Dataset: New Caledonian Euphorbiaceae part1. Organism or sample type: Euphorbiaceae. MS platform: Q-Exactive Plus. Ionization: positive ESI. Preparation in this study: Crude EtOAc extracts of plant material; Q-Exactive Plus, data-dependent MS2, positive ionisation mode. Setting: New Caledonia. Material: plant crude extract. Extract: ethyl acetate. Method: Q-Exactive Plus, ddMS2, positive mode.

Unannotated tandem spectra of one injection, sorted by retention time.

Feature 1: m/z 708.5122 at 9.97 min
# ProductMz	norm. int.
57.0707	6
383.1407	14
439.2040	57
440.2068	12
495.2665	100
496.2697	24
551.3289	14

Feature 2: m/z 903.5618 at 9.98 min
# ProductMz	norm. int.
459.2206	29
491.2003	31
503.2475	55
519.2396	100
520.2449	39
531.2396	51
533.2595	35
537.2535	66
547.2339	53
565.2444	88
566.2501	37
592.2697	42
607.2550	32
625.2645	27

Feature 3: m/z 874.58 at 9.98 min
# ProductMz	norm. int.
459.2181	5
460.2223	13
461.2266	13
462.2330	8
520.2415	5
521.2474	6
533.2553	31
534.2585	87
535.2618	85
536.2645	19
593.2742	38
594.2786	100
595.2823	97
596.2852	22

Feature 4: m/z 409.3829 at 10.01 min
# ProductMz	norm. int.
69.0704	26
81.0704	58
95.0859	100
107.0858	37
109.1014	62
121.1014	46
123.1170	43
135.1167	43
137.1324	72
147.1168	25
149.1324	45
161.1326	32
163.1479	26
271.2418	24

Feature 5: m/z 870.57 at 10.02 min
# ProductMz	norm. int.
459.2172	19
460.2238	8
492.2523	5
519.2384	10
531.2391	9
532.2448	6
533.2545	100
591.2590	4
592.2675	35
593.2755	90

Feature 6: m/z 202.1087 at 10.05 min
# ProductMz	norm. int.
79.0296	4
93.0450	6
120.0558	16
121.0636	4
161.0821	100
162.0877	5
179.0927	5
202.1086	14

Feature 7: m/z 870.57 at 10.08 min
# ProductMz	norm. int.
459.2173	21
460.2238	10
492.2512	5
519.2386	11
531.2393	11
532.2444	7
533.2545	100
591.2592	7
592.2674	37
593.2752	89

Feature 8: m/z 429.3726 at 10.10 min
# ProductMz	norm. int.
57.0704	16
69.0704	8
71.0862	14
81.0703	9
85.1015	7
149.0961	9
163.1110	15
164.0827	10
165.0907	100
166.0942	7
177.0909	14
191.1064	14
205.1225	15
311.2924	10

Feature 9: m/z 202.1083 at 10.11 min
# ProductMz	norm. int.
93.0447	6
120.0555	17
121.0636	5
134.0710	4
161.0817	100
162.0872	4
179.0918	6
202.1086	13

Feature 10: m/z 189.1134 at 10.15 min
# ProductMz	norm. int.
66.0343	26
67.0295	5
80.0497	12
107.0605	76
108.0555	5
122.0709	10
133.1007	4
147.0662	19
148.0866	100
149.0820	24
150.0901	9
161.0816	4
173.0818	5
189.1131	63

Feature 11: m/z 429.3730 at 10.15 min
# ProductMz	norm. int.
57.0705	16
71.0860	11
85.1016	7
95.0859	7
149.0959	10
163.1117	11
164.0832	10
165.0909	100
175.1116	7
177.0908	10
191.1062	14
205.1214	12
219.1370	7
311.2941	10

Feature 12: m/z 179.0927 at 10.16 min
# ProductMz	norm. int.
56.0138	25
68.0500	5
95.0607	28
97.0400	15
110.0713	7
120.0556	6
136.0871	9
137.0820	100
138.1025	7
151.0751	7
162.1026	5
179.0927	15

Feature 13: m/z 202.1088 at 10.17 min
# ProductMz	norm. int.
79.0295	5
93.0452	6
120.0557	16
161.0820	100
162.0874	5
179.0925	6
202.1088	11

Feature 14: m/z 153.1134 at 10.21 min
# ProductMz	norm. int.
59.0609	10
68.0501	10
70.0657	15
71.0609	11
83.0607	7
85.0763	11
95.0606	28
109.0760	11
110.0717	15
111.0802	10
111.0917	26
112.0872	86
136.0867	58
153.1131	100

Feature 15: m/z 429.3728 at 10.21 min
# ProductMz	norm. int.
57.0706	17
71.0861	12
81.0703	8
95.0857	8
109.1013	8
149.0959	6
163.1115	13
164.0838	12
165.0909	100
175.1112	7
177.0905	14
191.1070	12
205.1218	11
311.2937	12

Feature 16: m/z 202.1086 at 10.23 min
# ProductMz	norm. int.
64.0856	9
79.0296	7
93.0450	5
120.0556	17
121.0636	4
134.0710	5
161.0820	100
162.0890	4
179.0922	5
202.1083	13

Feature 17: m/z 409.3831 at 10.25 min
# ProductMz	norm. int.
69.0704	22
81.0702	47
95.0859	100
107.0857	31
109.1013	77
111.1169	17
121.1013	45
123.1167	39
135.1167	33
137.1323	54
149.1324	28
161.1323	19
163.1483	20
175.1477	18

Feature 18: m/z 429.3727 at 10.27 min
# ProductMz	norm. int.
57.0705	18
71.0862	10
81.0702	8
85.1016	8
95.0858	9
109.1015	7
149.0960	7
163.1114	15
164.0825	14
165.0908	100
177.0910	11
191.1067	13
205.1222	13
311.2932	13

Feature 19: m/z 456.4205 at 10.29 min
# ProductMz	norm. int.
57.0706	3
60.0451	11
70.0657	4
71.0860	2
81.0703	20
93.0704	5
95.0859	6
105.0701	2
107.0858	2
109.1016	5
121.1015	4
133.1012	4
397.3837	4
456.4207	100

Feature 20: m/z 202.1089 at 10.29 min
# ProductMz	norm. int.
79.0295	5
93.0452	7
120.0559	18
121.0637	5
134.0713	5
161.0822	100
162.0875	5
179.0932	6
202.1090	14

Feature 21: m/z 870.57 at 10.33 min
# ProductMz	norm. int.
459.2175	20
460.2244	8
492.2510	5
519.2382	12
531.2394	9
532.2449	6
533.2548	100
591.2608	5
592.2676	34
593.2759	65

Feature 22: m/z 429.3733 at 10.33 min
# ProductMz	norm. int.
57.0706	20
71.0861	16
81.0703	8
85.1016	6
95.0857	10
149.0959	10
163.1121	13
164.0832	14
165.0910	100
175.1121	6
177.0911	12
191.1063	14
205.1220	12
311.2948	18

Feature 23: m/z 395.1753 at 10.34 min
# ProductMz	norm. int.
64.0318	6
98.0967	100
182.1536	15
311.1166	53
312.1214	5

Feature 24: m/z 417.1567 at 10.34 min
# ProductMz	norm. int.
65.9481	7
98.0967	25
129.8666	2
151.0750	8
182.1538	10
191.1058	2
236.0112	2
304.8460	2
333.0977	2
417.1565	100

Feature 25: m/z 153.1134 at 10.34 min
# ProductMz	norm. int.
59.0610	10
68.0501	9
70.0656	14
71.0609	8
85.0762	11
95.0606	26
97.0762	10
109.0763	10
110.0714	17
111.0802	9
111.0916	28
112.0871	73
136.0866	56
153.1130	100

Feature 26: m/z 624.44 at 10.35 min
# ProductMz	norm. int.
164.0830	31
165.0909	58
191.0704	15
203.1066	29
205.1220	13
209.0807	100
210.0837	11
217.1221	14
339.1226	55
340.1280	29
341.1377	23
428.3642	21
605.4197	86
606.4235	66

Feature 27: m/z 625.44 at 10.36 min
# ProductMz	norm. int.
164.0830	57
165.0909	100
203.1064	59
204.1130	25
205.1221	24
209.0806	97
210.0840	31
217.1221	33
339.1226	28
340.1264	38
428.3647	38
429.3672	22
606.4232	82
607.4260	41

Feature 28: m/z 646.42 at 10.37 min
# ProductMz	norm. int.
203.0309	6
218.0547	28
339.1219	12
340.1262	6
347.0885	37
348.0928	16
603.4005	16
604.4016	13
605.4200	62
606.4235	46
613.3858	100
614.3890	72
615.3903	5

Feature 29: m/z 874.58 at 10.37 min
# ProductMz	norm. int.
459.2160	5
460.2215	16
461.2260	18
462.2320	9
521.2452	6
533.2537	33
534.2574	98
535.2608	100
536.2623	19
592.2679	7
593.2727	38
594.2767	83
595.2806	73
596.2842	18

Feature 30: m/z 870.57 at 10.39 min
# ProductMz	norm. int.
459.2177	19
460.2246	8
492.2524	4
519.2388	11
531.2393	7
532.2456	5
533.2549	100
592.2679	34
593.2758	57

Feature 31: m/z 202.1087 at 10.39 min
# ProductMz	norm. int.
79.0296	5
93.0451	7
120.0558	14
121.0640	5
134.0715	5
161.0822	100
179.0927	5
202.1086	11

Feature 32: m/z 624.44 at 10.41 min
# ProductMz	norm. int.
164.0832	18
165.0913	30
191.0706	17
203.1069	27
209.0811	100
210.0851	12
327.1230	10
339.1232	68
340.1288	27
341.1387	21
345.1331	14
428.3651	15
605.4207	80
606.4246	54

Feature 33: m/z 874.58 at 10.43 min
# ProductMz	norm. int.
459.2184	6
460.2228	16
461.2272	17
462.2335	9
521.2473	6
533.2559	36
534.2592	100
535.2623	97
536.2652	18
592.2697	7
593.2742	38
594.2789	80
595.2830	66
596.2864	15

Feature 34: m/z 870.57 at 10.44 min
# ProductMz	norm. int.
459.2177	18
460.2244	8
492.2521	4
519.2388	10
531.2394	7
532.2455	5
533.2549	100
592.2681	34
593.2758	57

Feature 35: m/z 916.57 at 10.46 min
# ProductMz	norm. int.
475.2135	14
531.2407	32
532.2444	20
549.2512	100
550.2545	50
577.2458	59
578.2494	33
591.2626	23
592.2673	16
608.2653	24
609.2713	61
610.2753	32
637.2673	21
638.2709	15

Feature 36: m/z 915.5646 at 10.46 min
# ProductMz	norm. int.
475.2121	12
476.2188	10
531.2395	28
535.2341	12
548.2405	12
549.2502	100
550.2541	19
577.2450	60
578.2480	10
591.2604	24
608.2635	22
609.2707	57
610.2720	12
637.2662	24

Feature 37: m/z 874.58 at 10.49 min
# ProductMz	norm. int.
459.2173	6
460.2209	16
461.2257	15
462.2334	10
521.2453	6
533.2542	36
534.2576	100
535.2609	94
536.2633	19
592.2683	7
593.2725	36
594.2772	77
595.2813	66
596.2838	14

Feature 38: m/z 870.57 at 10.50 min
# ProductMz	norm. int.
459.2175	19
460.2240	8
492.2523	4
519.2388	11
531.2394	8
532.2452	6
533.2548	100
592.2678	36
593.2758	57

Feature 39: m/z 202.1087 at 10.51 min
# ProductMz	norm. int.
79.0296	4
93.0452	7
120.0558	18
121.0636	4
134.0713	5
161.0821	100
162.0869	5
179.0926	5
202.1088	16

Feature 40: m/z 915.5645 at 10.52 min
# ProductMz	norm. int.
475.2128	15
531.2394	26
535.2335	10
548.2394	12
549.2502	100
550.2549	16
577.2452	57
578.2525	10
591.2617	26
592.2687	8
608.2628	25
609.2714	55
610.2749	10
637.2656	24

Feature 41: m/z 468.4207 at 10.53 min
# ProductMz	norm. int.
63.9442	38
67.0549	19
69.0706	64
81.0705	100
84.0814	52
93.0704	25
95.0860	59
107.0859	33
109.1014	39
121.1015	23
133.1014	16
135.1167	23
152.1438	16
468.4201	36

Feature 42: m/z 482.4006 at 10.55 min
# ProductMz	norm. int.
69.0706	60
81.0705	100
93.0703	29
94.0655	16
95.0860	47
96.0811	14
107.0859	32
109.1016	26
121.1013	23
124.0760	17
135.1168	16
138.0916	17
439.8474	22
482.4001	30

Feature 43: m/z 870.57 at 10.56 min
# ProductMz	norm. int.
459.2184	20
460.2257	8
492.2530	5
519.2397	12
531.2405	9
532.2463	6
533.2559	100
591.2614	4
592.2691	37
593.2770	58

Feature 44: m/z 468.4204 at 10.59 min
# ProductMz	norm. int.
67.0548	32
69.0705	65
81.0703	100
84.0813	51
93.0704	24
95.0861	59
107.0857	34
109.1014	57
121.1014	27
123.1169	11
135.1166	18
152.1431	10
368.3515	18
468.4161	22

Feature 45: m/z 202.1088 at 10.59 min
# ProductMz	norm. int.
79.0295	5
93.0452	5
120.0558	19
134.0710	5
161.0821	100
179.0929	6
202.1087	18

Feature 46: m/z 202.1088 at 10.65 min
# ProductMz	norm. int.
79.0295	5
93.0451	6
120.0556	17
121.0639	5
159.1166	6
161.0820	100
162.0876	4
179.0924	5
202.1084	12

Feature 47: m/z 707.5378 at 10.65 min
# ProductMz	norm. int.
85.9085	78
95.0862	100
105.0706	90
137.1837	76
164.1148	88
168.1801	89
215.9605	76
224.9803	73
245.2517	81
263.2306	85
675.9261	93

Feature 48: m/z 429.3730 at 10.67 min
# ProductMz	norm. int.
57.0706	14
71.0861	12
81.0704	7
95.0858	6
109.1012	5
149.0962	6
163.1117	14
164.0832	14
165.0908	100
177.0911	7
191.1064	12
205.1223	14
219.1385	7
311.2939	12

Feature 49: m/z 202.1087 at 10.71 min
# ProductMz	norm. int.
79.0295	4
93.0451	6
120.0557	13
134.0712	4
159.1166	4
161.0820	100
162.0872	4
179.0926	5
202.1087	12

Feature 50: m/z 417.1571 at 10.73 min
# ProductMz	norm. int.
65.0023	2
98.0967	21
150.0675	2
151.0751	7
182.1536	14
244.1594	2
417.1559	100

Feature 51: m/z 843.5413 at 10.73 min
# ProductMz	norm. int.
477.2647	7
491.2051	9
492.2116	6
493.2570	4
501.2287	5
503.2438	100
504.2473	16
521.2542	30
522.2545	4
537.2504	7
565.2446	33
566.2482	7

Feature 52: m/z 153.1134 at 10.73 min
# ProductMz	norm. int.
59.0610	9
68.0498	7
70.0656	16
71.0610	11
85.0764	13
95.0606	25
109.0761	10
110.0714	16
111.0804	8
111.0918	30
112.0872	79
122.0712	7
136.0866	61
153.1130	100

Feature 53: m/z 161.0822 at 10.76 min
# ProductMz	norm. int.
67.0295	5
68.0500	14
79.0295	23
80.0373	11
93.0450	28
95.0607	5
105.0701	10
107.0609	5
119.0856	6
120.0556	63
121.0637	50
134.0712	20
138.0662	6
161.0821	100

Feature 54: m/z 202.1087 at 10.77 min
# ProductMz	norm. int.
79.0294	6
93.0450	6
120.0555	16
121.0634	4
134.0712	5
161.0818	100
162.0884	5
179.0926	4
202.1084	16

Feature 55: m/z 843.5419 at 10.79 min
# ProductMz	norm. int.
477.2667	5
491.2070	8
492.2122	6
503.2441	100
504.2480	18
521.2549	30
522.2567	5
537.2499	6
565.2447	33
566.2475	6

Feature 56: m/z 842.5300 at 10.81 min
# ProductMz	norm. int.
477.2663	5
491.2059	10
501.2284	10
503.2441	100
521.2546	29
537.2496	6
565.2444	33

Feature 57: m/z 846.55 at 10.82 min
# ProductMz	norm. int.
492.2085	11
493.2108	10
503.2434	33
504.2470	100
505.2505	94
506.2545	20
521.2547	12
522.2580	27
523.2606	28
539.2576	7
565.2448	7
566.2477	29
567.2502	36
568.2538	7

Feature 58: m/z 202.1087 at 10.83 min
# ProductMz	norm. int.
79.0296	6
93.0453	7
120.0558	13
121.0639	5
134.0715	4
161.0822	100
162.0880	5
179.0931	6
202.1089	13

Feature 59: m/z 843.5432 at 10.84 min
# ProductMz	norm. int.
477.2641	6
491.2064	7
492.2120	5
503.2440	100
504.2474	17
521.2546	28
522.2581	5
537.2512	6
565.2445	34
566.2491	5

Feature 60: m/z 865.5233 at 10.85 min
# ProductMz	norm. int.
81.0702	4
499.2472	59
500.2498	9
514.1972	40
515.2379	13
525.2238	4
543.2355	29
559.2299	8
587.2263	100
588.2280	19

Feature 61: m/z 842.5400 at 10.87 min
# ProductMz	norm. int.
477.2666	5
491.2065	10
492.2137	4
501.2284	10
503.2443	100
521.2548	30
537.2498	6
565.2446	34

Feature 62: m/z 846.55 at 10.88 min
# ProductMz	norm. int.
478.2712	6
492.2101	9
493.2126	10
503.2437	38
504.2477	100
505.2507	88
506.2541	18
521.2538	10
522.2586	31
523.2610	29
565.2444	7
566.2474	28
567.2512	34
568.2539	7

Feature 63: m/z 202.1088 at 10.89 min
# ProductMz	norm. int.
93.0450	6
120.0556	15
161.0820	100
162.0875	5
179.0932	5
202.1088	12

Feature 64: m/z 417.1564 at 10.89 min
# ProductMz	norm. int.
56.0664	3
74.9121	2
98.0966	18
143.1472	2
150.0667	4
151.0751	14
182.1534	6
185.0648	3
209.1486	3
217.1208	3
236.0102	4
238.2585	3
342.1299	3
417.1563	100

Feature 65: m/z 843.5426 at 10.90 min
# ProductMz	norm. int.
477.2658	5
491.2057	9
492.2125	6
503.2440	100
504.2473	19
521.2548	30
522.2569	5
537.2517	6
565.2443	33
566.2471	7

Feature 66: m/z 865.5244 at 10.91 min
# ProductMz	norm. int.
95.0858	4
499.2462	57
500.2498	16
501.2216	4
514.1971	41
515.2464	16
525.2217	5
532.2061	4
543.2403	33
587.2256	100
588.2291	21

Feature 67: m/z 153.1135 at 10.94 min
# ProductMz	norm. int.
59.0611	10
68.0500	9
70.0657	14
71.0608	7
85.0764	10
95.0607	29
97.0762	8
109.0762	12
110.0716	13
111.0804	10
111.0917	26
112.0873	73
136.0868	54
153.1132	100

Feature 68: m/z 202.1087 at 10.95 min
# ProductMz	norm. int.
79.0295	6
93.0452	6
120.0556	14
134.0709	5
161.0820	100
162.0878	5
179.0931	5
202.1084	12

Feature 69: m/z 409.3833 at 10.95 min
# ProductMz	norm. int.
69.0705	37
81.0704	50
93.0702	25
95.0859	100
107.0858	44
109.1014	78
119.0857	21
121.1010	41
123.1170	45
135.1169	46
137.1325	22
149.1325	38
163.1479	24
191.1796	22

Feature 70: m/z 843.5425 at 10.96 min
# ProductMz	norm. int.
477.2662	6
491.2061	8
492.2113	5
503.2440	100
504.2471	17
521.2546	29
522.2585	5
537.2499	6
565.2443	32
566.2477	5
